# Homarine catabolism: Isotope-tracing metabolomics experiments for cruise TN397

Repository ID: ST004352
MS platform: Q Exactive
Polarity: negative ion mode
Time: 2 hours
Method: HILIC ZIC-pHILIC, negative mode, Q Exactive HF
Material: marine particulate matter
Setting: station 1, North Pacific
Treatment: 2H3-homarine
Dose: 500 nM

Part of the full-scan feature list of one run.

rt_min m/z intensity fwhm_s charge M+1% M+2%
2.20 196.0624 5.5e4 9 - - -
2.20 93.0194 5.3e4 9 - - -
2.20 117.0185 5.3e4 17 - - -
2.20 112.0505 5.2e4 8 - - -
2.20 179.0344 5.1e4 5 - - -
2.20 325.1846 3.7e4 9 - - -
2.21 283.1190 1.4e5 11 - - -
2.21 151.0392 8.6e4 16 - - -
2.21 95.9750 5.9e4 50 - - -
2.21 78.9177 5.5e4 8 - - -
2.21 336.3275 5.4e4 11 - - -
2.23 93.0178 2.3e5 6 - - -
2.23 125.0597 3.9e4 9 - - -
2.24 74.9896 4.2e5 5 - - -
2.24 237.1244 4.1e5 56 1 15 -
2.24 92.0206 3.5e5 5 - - -
2.24 61.0361 1.1e5 37 - - -
2.24 91.9559 1.0e5 5 - - -
2.24 293.1764 5.6e4 33 - - -
2.26 187.0609 2.5e5 6 - - -
2.26 225.1607 1.8e5 7 - - -
2.26 199.0609 1.3e5 11 - - -
2.26 226.9884 4.1e4 11 - - -
2.27 143.0705 1.3e5 8 - - -
2.27 156.9957 1.2e5 4 - - -
2.27 314.0846 8.4e4 4 - - -
2.27 114.9351 6.0e4 12 - - -
2.27 111.0441 5.7e4 8 - - -
2.27 155.0706 4.7e4 6 - - -
2.29 417.2287 2.7e5 4 - - -
2.29 245.0668 2.5e5 4 - - -
2.29 117.0547 2.3e5 5 - - -
2.29 99.0440 1.3e5 5 - - -
2.29 186.1139 1.0e5 6 - - -
2.29 175.0864 9.7e4 5 - - -
2.29 351.1818 7.4e4 5 - - -
2.29 197.0816 7.0e4 6 - - -
2.29 365.1975 5.5e4 8 - - -
2.29 113.0233 5.4e4 11 - - -
2.29 158.0815 4.8e4 4 - - -
2.29 127.0390 4.3e4 8 - - -
2.31 207.1024 3.2e5 7 - - -
2.31 357.0620 3.1e5 4 - - -
2.31 129.0547 1.9e5 7 - - -
2.31 215.0999 1.7e5 5 - - -
2.31 182.0943 9.6e4 9 - - -
2.31 216.1077 9.6e4 4 - - -
2.31 174.0968 8.2e4 5 - - -
2.31 99.0076 7.8e4 5 - - -
2.31 415.2133 6.6e4 5 - - -
2.31 138.0300 5.1e4 5 - - -
2.31 229.0716 4.5e4 4 - - -
2.32 403.2127 5.4e4 7 - - -
2.32 283.6373 3.8e4 33 - - -
2.34 152.9856 7.4e4 11 - - -
2.35 128.0344 5.4e4 37 - - -
2.35 151.0505 4.4e4 16 - - -
2.35 146.0237 4.1e4 8 - - -
2.37 146.0464 4.2e4 9 - - -
2.38 74.9926 8.3e4 32 - - -
2.38 114.0550 3.8e4 6 - - -
2.40 215.0095 4.8e4 6 - - -
2.40 91.0389 4.5e4 13 - - -
2.43 214.0808 1.3e5 19 - - -
2.43 117.0197 8.2e4 15 - - -
2.43 157.0112 7.1e4 23 - - -
2.43 112.9844 5.4e4 23 - - -
2.44 76.9868 3.4e5 15 - - -
2.44 90.9702 6.9e4 16 - - -
2.44 88.0473 5.3e4 13 - - -
2.47 68.0242 5.9e4 14 - - -
2.47 114.9351 5.2e4 13 - - -
2.49 127.0027 4.1e4 18 - - -
2.51 122.0349 2.7e5 17 - - -
2.51 61.0030 1.3e5 16 - - -
2.51 119.0352 6.2e4 10 - - -
2.51 150.0301 4.6e4 10 - - -
2.51 79.9562 4.0e4 6 - - -
2.52 155.0354 4.4e4 15 - - -
2.54 61.0360 1.2e5 24 - - -
2.54 129.0296 4.7e4 17 - - -
2.54 187.0732 4.0e4 6 - - -
2.55 126.0299 8.8e4 10 - - -
2.55 139.0504 7.0e4 10 - - -
2.55 112.0141 6.5e4 5 - - -
2.55 154.9978 6.3e4 8 - - -
2.55 123.0303 6.0e4 5 - - -
2.55 179.0569 5.8e4 8 - - -
2.55 108.0444 4.1e4 5 - - -
2.58 61.0094 4.2e4 8 - - -
2.61 146.9650 5.3e4 8 - - -
2.64 213.0886 7.0e4 23 - - -
2.64 176.0823 5.2e4 10 - - -
2.67 238.1278 4.2e4 16 - - -
2.70 114.9352 3.0e5 6 - - -
2.70 337.9062 1.4e5 8 - - -
2.70 61.0271 1.1e5 21 - - -
2.72 214.0807 1.2e5 21 - - -
2.72 243.0999 4.4e4 15 - - -
2.73 119.0353 6.4e4 11 - - -
2.73 123.9010 4.9e4 7 - - -
2.73 114.0550 3.7e4 17 - - -
2.75 116.9334 1.2e5 12 - - -
2.75 339.9045 6.3e4 13 - - -
2.75 222.9699 4.9e4 9 - - -
2.75 201.0890 4.5e4 11 - - -
2.76 76.9868 4.4e5 5 - - -
2.76 122.0349 4.0e5 13 - - -
2.76 144.0558 1.8e5 19 - - -
2.76 169.0513 9.4e4 29 - - -
2.76 117.0192 6.4e4 18 - - -
2.76 150.0300 6.2e4 9 - - -
2.76 149.0824 5.3e4 39 - - -
2.76 176.0571 5.2e4 10 - - -
2.76 134.0544 4.5e4 13 - - -
2.76 207.0876 4.5e4 13 - - -
2.76 116.0342 4.0e4 6 - - -
2.78 165.0408 4.0e4 5 - - -
2.80 88.0029 9.5e4 27 - - -
2.80 61.0271 6.8e4 6 - - -
2.80 151.0505 4.6e4 11 - - -
2.80 211.0734 4.5e4 14 - - -
2.80 206.0465 4.1e4 15 - - -
2.81 61.0024 1.3e5 14 - - -
2.81 110.0713 4.7e4 8 - - -
2.83 82.9598 5.7e4 26 - - -
2.84 265.1295 1.0e5 4 - - -
2.84 61.0269 8.7e4 9 - - -
2.84 122.0238 6.0e4 28 - - -
2.84 157.0114 4.7e4 5 - - -
2.86 129.0297 4.3e4 13 - - -
2.87 215.0094 5.1e4 10 - - -
2.87 74.9926 4.6e4 12 - - -
2.92 109.9409 4.5e4 7 - - -
2.92 126.0663 4.1e4 6 - - -
2.92 227.2016 3.7e4 6 - - -
2.93 122.0349 3.3e5 6 - - -
2.93 93.0189 4.9e4 10 - - -
2.93 193.0729 4.5e4 9 - - -
2.96 117.9277 6.3e4 24 - - -
2.96 146.9651 5.1e4 36 - - -
2.96 119.0478 4.1e4 15 - - -
2.98 134.0588 5.9e4 38 - - -
2.98 139.9371 4.3e4 15 - - -
2.98 207.0880 3.9e4 9 - - -
2.99 155.0355 6.5e4 11 - - -
2.99 139.0616 5.3e4 19 - - -
2.99 237.0894 4.2e4 5 - - -
3.01 243.0999 5.8e4 11 - - -
3.03 111.0189 3.8e5 4 - - -
3.03 108.0192 3.7e5 8 - - -
3.03 93.0083 3.6e5 9 - - -
3.03 69.0082 3.6e5 9 - - -
3.03 162.0666 2.9e5 13 - - -
3.03 125.0347 2.7e5 26 - - -
3.03 84.0192 2.7e5 4 - - -
3.03 149.0460 2.5e5 19 - - -
3.03 98.0349 2.4e5 7 - - -
3.03 113.0346 2.3e5 14 - - -
3.03 189.0777 2.3e5 13 - - -
3.03 140.0457 2.1e5 4 - - -
3.03 152.0458 2.1e5 6 - - -
3.03 161.0825 1.8e5 18 - - -
3.03 137.0460 1.8e5 7 - - -
3.03 76.0028 1.7e5 7 - - -
3.03 138.0300 1.6e5 14 - - -
3.03 72.9919 1.6e5 6 - - -
3.03 139.0504 1.4e5 10 - - -
3.03 174.0779 1.3e5 18 - - -
3.03 94.0036 1.3e5 10 - - -
3.03 101.0345 1.1e5 10 - - -
3.03 80.0243 1.1e5 21 - - -
3.03 151.0505 1.1e5 6 - - -
3.03 126.0299 1.0e5 13 - - -
3.03 112.0393 9.9e4 7 - - -
3.03 93.0276 9.1e4 13 - - -
3.03 199.0734 8.9e4 13 - - -
3.03 154.0614 8.7e4 16 - - -
3.03 176.0824 8.5e4 18 - - -
3.03 146.0463 8.4e4 27 - - -
3.03 71.0127 8.3e4 46 - - -
3.03 112.0142 7.3e4 24 - - -
3.03 134.0462 6.9e4 30 - - -
3.03 97.0032 6.9e4 15 - - -
3.03 85.0032 6.8e4 10 - - -
3.03 211.0735 6.6e4 18 - - -
3.03 125.0459 6.2e4 5 - - -
3.03 99.0077 6.2e4 19 - - -
3.03 105.9824 6.0e4 7 - - -
3.03 99.0553 5.9e4 34 - - -
3.03 230.1048 5.9e4 24 - - -
3.03 110.0713 5.6e4 11 - - -
3.03 199.0618 5.1e4 8 - - -
3.03 100.0029 5.1e4 17 - - -
3.03 152.0821 4.8e4 7 - - -
3.03 125.0540 4.7e4 7 - - -
3.03 128.0343 4.7e4 24 - - -
3.03 197.0828 4.7e4 7 - - -
3.03 132.0387 4.3e4 8 - - -
3.04 157.0114 5.2e4 10 - - -
